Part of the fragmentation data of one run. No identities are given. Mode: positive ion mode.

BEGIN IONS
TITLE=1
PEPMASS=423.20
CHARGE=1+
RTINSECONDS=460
93.0700 98
95.0855 84
135.0802 81
157.1016 95
225.1279 80
267.1404 94
285.1481 85
313.1435 100
327.1592 91
345.1703 85
END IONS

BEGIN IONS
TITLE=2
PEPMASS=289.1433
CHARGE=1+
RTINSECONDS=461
93.0699 88
105.0699 31
107.0856 30
121.0648 29
151.0754 62
207.1173 27
225.1277 66
243.1381 62
271.1329 29
289.1433 100
END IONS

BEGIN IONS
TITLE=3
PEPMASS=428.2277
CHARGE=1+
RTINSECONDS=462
301.1432 67
315.1589 72
329.1380 45
333.1331 44
333.1700 70
361.1646 93
379.1328 45
379.1782 100
393.1932 99
411.2095 49
END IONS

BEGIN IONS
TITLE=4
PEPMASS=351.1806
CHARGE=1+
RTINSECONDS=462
157.1012 43
213.1271 42
245.1543 37
255.1378 40
273.1487 61
287.1640 40
319.1541 42
333.1689 63
333.2059 55
351.1792 100
END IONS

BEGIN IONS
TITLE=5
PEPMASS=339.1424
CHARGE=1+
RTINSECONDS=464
105.0700 17
145.1012 18
173.1323 18
201.0906 21
219.1015 19
229.1221 19
243.1385 24
261.1486 24
321.1706 25
339.1423 100
END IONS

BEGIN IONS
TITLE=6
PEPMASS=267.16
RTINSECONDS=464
93.0701 16
97.0649 27
151.1120 16
189.1275 27
193.1226 32
207.1382 100
217.1226 56
235.1331 94
249.1486 16
267.1595 91
END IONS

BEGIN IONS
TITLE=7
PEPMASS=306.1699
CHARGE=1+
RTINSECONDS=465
93.0700 19
105.0700 6
149.0599 6
151.0755 30
197.1327 7
207.1171 8
225.1277 25
243.1381 41
271.1329 22
289.1434 100
END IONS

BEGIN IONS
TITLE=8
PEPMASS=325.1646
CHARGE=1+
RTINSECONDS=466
137.0599 86
167.0704 47
177.0912 28
205.1227 60
215.1070 28
229.1225 34
233.1175 100
251.1279 33
257.1174 35
275.1277 34
END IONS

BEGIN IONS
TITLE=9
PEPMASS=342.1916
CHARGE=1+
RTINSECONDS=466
137.0598 67
167.0704 47
205.1226 44
233.1174 100
251.1279 51
257.1171 40
275.1277 54
293.1383 42
307.1539 47
325.1646 34
END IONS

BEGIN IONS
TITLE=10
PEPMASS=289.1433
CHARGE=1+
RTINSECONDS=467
93.0700 100
105.0700 28
107.0856 27
151.0755 80
197.1326 24
207.1170 24
225.1277 61
243.1380 60
271.1331 27
289.1434 67
END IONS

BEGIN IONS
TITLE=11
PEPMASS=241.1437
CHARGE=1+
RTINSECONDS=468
109.0649 51
121.1012 40
123.0805 100
127.0753 19
141.0910 14
149.0962 38
163.1119 25
183.1017 85
191.1067 19
209.1171 13
END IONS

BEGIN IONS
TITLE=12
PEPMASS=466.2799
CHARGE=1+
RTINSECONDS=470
84.0445 10
102.0550 15
115.0758 8
124.0758 7
142.0862 7
157.0133 7
234.1491 10
431.2067 8
448.2697 100
466.2805 75
END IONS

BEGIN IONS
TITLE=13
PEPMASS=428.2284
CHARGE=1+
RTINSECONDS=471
301.1438 62
315.1600 79
329.1391 57
333.1704 89
343.1546 60
361.1656 100
375.1808 57
379.1311 61
379.1790 96
393.1934 91
END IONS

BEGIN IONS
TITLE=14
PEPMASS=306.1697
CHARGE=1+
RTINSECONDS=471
93.0699 15
105.0700 12
149.0598 11
151.0755 31
197.1326 11
207.1172 13
225.1277 49
243.1381 54
271.1328 36
289.1433 100
END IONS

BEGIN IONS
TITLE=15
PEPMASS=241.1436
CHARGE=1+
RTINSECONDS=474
107.0855 7
123.0805 11
131.0856 11
149.0962 9
159.0805 9
163.1119 10
167.1068 24
177.0910 13
191.1067 41
209.1174 100
END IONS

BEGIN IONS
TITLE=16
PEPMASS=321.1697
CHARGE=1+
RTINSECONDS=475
173.0965 27
201.0915 27
215.1075 26
215.1429 27
229.1226 24
243.1384 33
275.1645 25
289.1436 28
303.1590 42
321.1690 100
END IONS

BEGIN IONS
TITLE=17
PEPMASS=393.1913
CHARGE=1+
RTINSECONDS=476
145.1015 31
173.0966 35
283.1336 29
297.1488 40
315.1597 51
329.1753 28
347.1844 38
361.1652 34
375.1779 32
393.1902 100
END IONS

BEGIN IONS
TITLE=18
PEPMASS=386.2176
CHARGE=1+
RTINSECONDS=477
103.0390 5
133.0650 4
164.1071 13
206.1541 77
224.1648 100
294.1699 10
319.1540 4
END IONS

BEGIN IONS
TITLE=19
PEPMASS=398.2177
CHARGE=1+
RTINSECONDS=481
235.1693 42
243.1378 39
257.1532 40
285.1486 49
303.1589 70
331.1536 70
335.1849 100
349.1653 68
363.1800 63
381.1915 59
END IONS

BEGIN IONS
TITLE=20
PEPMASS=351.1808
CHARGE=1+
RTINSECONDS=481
119.0855 61
145.1011 62
157.1015 70
213.1270 58
259.1331 68
273.1484 86
277.1607 73
301.1425 64
319.1537 74
333.1693 100
END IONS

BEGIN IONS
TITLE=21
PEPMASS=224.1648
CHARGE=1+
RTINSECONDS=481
152.1071 3
163.0991 3
164.1066 19
178.1221 4
206.1542 63
224.1647 100
END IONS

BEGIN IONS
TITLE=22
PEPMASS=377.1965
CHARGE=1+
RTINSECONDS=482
99.0806 38
111.0442 38
119.0858 35
129.0548 48
193.1589 29
221.1537 100
299.1638 35
345.1703 34
359.1853 43
377.1956 99
END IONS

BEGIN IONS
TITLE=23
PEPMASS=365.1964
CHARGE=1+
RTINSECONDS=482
107.0855 26
133.1012 26
245.1176 28
273.1849 45
287.1639 31
291.1938 27
301.1796 52
319.1902 32
347.1851 100
365.1961 53
END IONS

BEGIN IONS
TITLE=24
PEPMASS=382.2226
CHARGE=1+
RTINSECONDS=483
139.0755 9
147.1171 9
195.1380 8
273.1847 21
291.1951 21
301.1792 25
319.1903 20
329.1745 10
347.1857 100
365.1966 55
END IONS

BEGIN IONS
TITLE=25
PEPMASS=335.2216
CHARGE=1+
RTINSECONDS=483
95.0856 27
173.1326 37
205.1224 29
217.1227 28
219.1381 33
243.1380 40
299.2001 47
305.2109 54
317.2109 100
335.2214 48
END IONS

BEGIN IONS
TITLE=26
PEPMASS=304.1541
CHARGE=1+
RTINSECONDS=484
147.0441 41
149.0597 12
223.1119 100
241.1223 37
269.1170 21
287.1275 69
END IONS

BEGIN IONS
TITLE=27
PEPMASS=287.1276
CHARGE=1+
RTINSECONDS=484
147.0442 60
149.0599 17
173.0599 4
195.1173 4
208.0884 9
223.1121 100
241.1225 18
269.1175 8
287.1278 21
END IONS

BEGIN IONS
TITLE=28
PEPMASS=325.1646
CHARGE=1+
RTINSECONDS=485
127.0754 19
137.0598 90
167.0704 38
177.0911 25
205.1225 47
215.1069 20
233.1174 100
251.1278 40
257.1174 26
275.1277 26
END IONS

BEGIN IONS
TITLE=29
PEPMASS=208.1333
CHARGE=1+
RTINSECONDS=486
84.9599 41
102.9703 8
120.9809 3
125.9863 7
143.9969 15
165.0785 3
208.1334 100
END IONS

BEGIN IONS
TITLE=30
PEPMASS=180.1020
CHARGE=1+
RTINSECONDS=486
120.0445 6
137.0473 28
152.0708 85
165.0786 24
180.1021 100
END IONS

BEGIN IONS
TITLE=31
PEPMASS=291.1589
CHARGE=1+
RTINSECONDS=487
93.0700 26
107.0856 26
123.0805 27
151.0755 83
153.0912 100
177.0913 14
227.1434 32
245.1538 76
273.1485 30
291.1587 83
END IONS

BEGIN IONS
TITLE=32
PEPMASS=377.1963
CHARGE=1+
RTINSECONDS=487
81.0701 46
105.0700 19
271.1693 21
281.1536 20
285.1482 22
299.1640 31
327.1589 25
345.1703 25
359.1857 32
377.1955 100
END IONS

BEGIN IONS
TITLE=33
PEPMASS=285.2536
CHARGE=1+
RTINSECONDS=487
88.1122 12
170.1541 59
198.1490 100
END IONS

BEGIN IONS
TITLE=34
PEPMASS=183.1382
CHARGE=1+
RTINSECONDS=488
81.0701 5
91.0543 8
93.0700 100
95.0856 4
105.0700 8
107.0856 6
123.1169 6
125.0962 75
133.1013 55
151.1119 20
END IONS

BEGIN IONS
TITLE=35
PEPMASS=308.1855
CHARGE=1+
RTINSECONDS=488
93.0700 8
107.0856 6
151.0756 21
153.0912 48
199.1485 6
227.1433 19
245.1538 56
273.1487 34
291.1591 100
308.1885 8
END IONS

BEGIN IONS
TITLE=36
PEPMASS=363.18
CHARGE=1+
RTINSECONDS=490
183.1165 21
225.1283 21
271.1678 20
285.1484 30
303.1590 20
317.1750 22
331.1537 23
345.1674 30
345.2076 20
363.1791 100
END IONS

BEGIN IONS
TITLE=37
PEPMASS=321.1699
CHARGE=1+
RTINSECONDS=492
159.1171 29
173.0962 27
187.1125 30
215.1442 28
229.1226 28
243.1385 45
261.1487 42
289.1435 32
303.1591 41
321.1689 100
END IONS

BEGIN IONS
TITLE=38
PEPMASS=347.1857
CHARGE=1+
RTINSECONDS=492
129.0183 29
157.1012 18
255.1391 18
269.1531 19
283.1693 20
297.1479 17
301.1803 18
315.1591 20
329.1746 36
347.1848 100
END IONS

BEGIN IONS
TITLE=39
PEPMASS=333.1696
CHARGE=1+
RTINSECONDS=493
151.0755 30
171.1172 26
213.1275 27
227.1428 25
255.1384 29
273.1487 26
287.1639 27
315.1588 31
315.1955 36
333.1688 100
END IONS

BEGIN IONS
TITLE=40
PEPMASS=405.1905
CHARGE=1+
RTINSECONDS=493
81.0700 14
105.0700 12
107.0856 12
109.0649 13
119.0856 13
133.1014 12
327.1588 14
373.1649 18
387.1743 17
405.1891 100
END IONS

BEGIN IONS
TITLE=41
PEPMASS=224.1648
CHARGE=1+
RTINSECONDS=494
150.0910 3
152.1069 3
164.1068 21
178.1225 5
206.1542 72
224.1648 100
END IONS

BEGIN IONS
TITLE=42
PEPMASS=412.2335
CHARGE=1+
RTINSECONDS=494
117.0546 49
299.1644 62
317.1384 47
317.1753 55
327.1605 49
345.1703 100
359.1853 52
363.1433 71
363.1812 68
377.1997 67
END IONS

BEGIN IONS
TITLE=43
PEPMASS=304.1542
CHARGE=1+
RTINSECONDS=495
147.0442 51
149.0599 40
207.1170 5
223.1122 100
241.1225 45
269.1172 17
287.1277 69
END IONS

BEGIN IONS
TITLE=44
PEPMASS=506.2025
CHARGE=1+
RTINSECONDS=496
149.0235 90
189.0547 5
207.0654 62
265.1071 100
END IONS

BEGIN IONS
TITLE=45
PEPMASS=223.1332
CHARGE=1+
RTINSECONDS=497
83.0857 36
97.0285 44
107.0856 100
121.1012 40
125.0962 54
145.1013 33
163.1119 93
181.1225 59
191.1070 39
223.1333 78
END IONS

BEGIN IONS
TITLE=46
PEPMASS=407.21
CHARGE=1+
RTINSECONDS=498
95.0853 25
107.0856 27
133.1016 26
145.1013 28
255.1382 29
297.1488 30
329.1749 28
375.1832 29
389.1962 26
407.2070 100
END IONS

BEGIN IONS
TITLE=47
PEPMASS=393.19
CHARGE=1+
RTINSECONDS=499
157.1010 30
255.1384 31
269.1549 29
283.1329 29
297.1484 32
315.1582 31
333.1704 29
343.1553 29
375.1786 28
393.1895 100
END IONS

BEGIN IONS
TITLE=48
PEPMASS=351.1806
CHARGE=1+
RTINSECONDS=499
107.0857 47
157.1018 41
199.1115 42
213.1276 41
245.1542 38
273.1486 58
301.1433 38
319.1541 41
333.1698 52
351.1790 100
END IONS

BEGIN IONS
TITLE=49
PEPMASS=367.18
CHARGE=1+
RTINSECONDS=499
107.0856 93
121.1014 100
147.0809 80
215.1070 84
229.1225 91
257.1178 82
289.1432 85
317.1378 88
335.1483 87
349.2037 92
END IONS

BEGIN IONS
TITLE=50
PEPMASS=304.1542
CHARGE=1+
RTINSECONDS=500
147.0441 100
149.0597 10
173.0598 5
223.1119 48
241.1223 49
269.1171 17
287.1275 71
END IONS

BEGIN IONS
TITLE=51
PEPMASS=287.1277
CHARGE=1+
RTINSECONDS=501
147.0441 100
149.0598 9
173.0598 5
223.1120 33
241.1224 19
269.1172 5
287.1278 16
END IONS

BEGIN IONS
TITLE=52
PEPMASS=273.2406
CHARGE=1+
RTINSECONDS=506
109.1011 1
110.1046 1
140.0788 1
150.1361 1
152.1516 1
195.1380 5
196.1415 24
213.1278 1
256.1625 13
273.2406 100
END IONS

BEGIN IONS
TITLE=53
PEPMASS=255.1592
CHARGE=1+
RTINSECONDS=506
95.0855 5
109.1012 16
137.0962 6
139.0754 12
149.1326 11
151.1482 11
167.1431 9
191.1432 4
195.1380 100
255.1592 8
END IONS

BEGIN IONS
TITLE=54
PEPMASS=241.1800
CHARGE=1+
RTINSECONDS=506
81.0701 7
95.0856 15
107.0856 8
109.1013 8
121.1012 5
151.1482 5
167.1066 4
209.1173 4
223.1694 17
241.1801 100
END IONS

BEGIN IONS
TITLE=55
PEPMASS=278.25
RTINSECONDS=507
163.1123 4
233.1901 100
246.1123 5
261.1502 5
278.2480 52
END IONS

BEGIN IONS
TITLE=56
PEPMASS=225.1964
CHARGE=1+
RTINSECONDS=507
83.0856 7
100.1120 48
143.1178 10
225.1961 100
END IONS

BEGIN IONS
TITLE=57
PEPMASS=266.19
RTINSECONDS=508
100.1121 21
225.1963 100
266.1909 21
END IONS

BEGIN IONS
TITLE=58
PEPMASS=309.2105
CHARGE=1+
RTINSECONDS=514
97.0650 5
145.0544 46
175.1119 4
189.0912 5
217.1227 6
227.1327 80
231.1380 5
259.1328 4
277.1438 5
309.2100 100
END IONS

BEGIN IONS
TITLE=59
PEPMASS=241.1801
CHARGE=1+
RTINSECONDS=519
85.0650 5
95.0857 5
129.0912 9
153.0912 12
209.0795 15
209.1540 100
241.1803 34
END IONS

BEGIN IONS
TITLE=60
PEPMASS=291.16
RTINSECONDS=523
107.0857 33
123.0806 29
151.0756 48
153.0911 45
171.1170 27
231.1383 56
245.1543 37
259.1328 49
273.1490 39
291.1587 100
END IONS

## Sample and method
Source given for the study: environmental samples
Mass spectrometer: Q Exactive
Run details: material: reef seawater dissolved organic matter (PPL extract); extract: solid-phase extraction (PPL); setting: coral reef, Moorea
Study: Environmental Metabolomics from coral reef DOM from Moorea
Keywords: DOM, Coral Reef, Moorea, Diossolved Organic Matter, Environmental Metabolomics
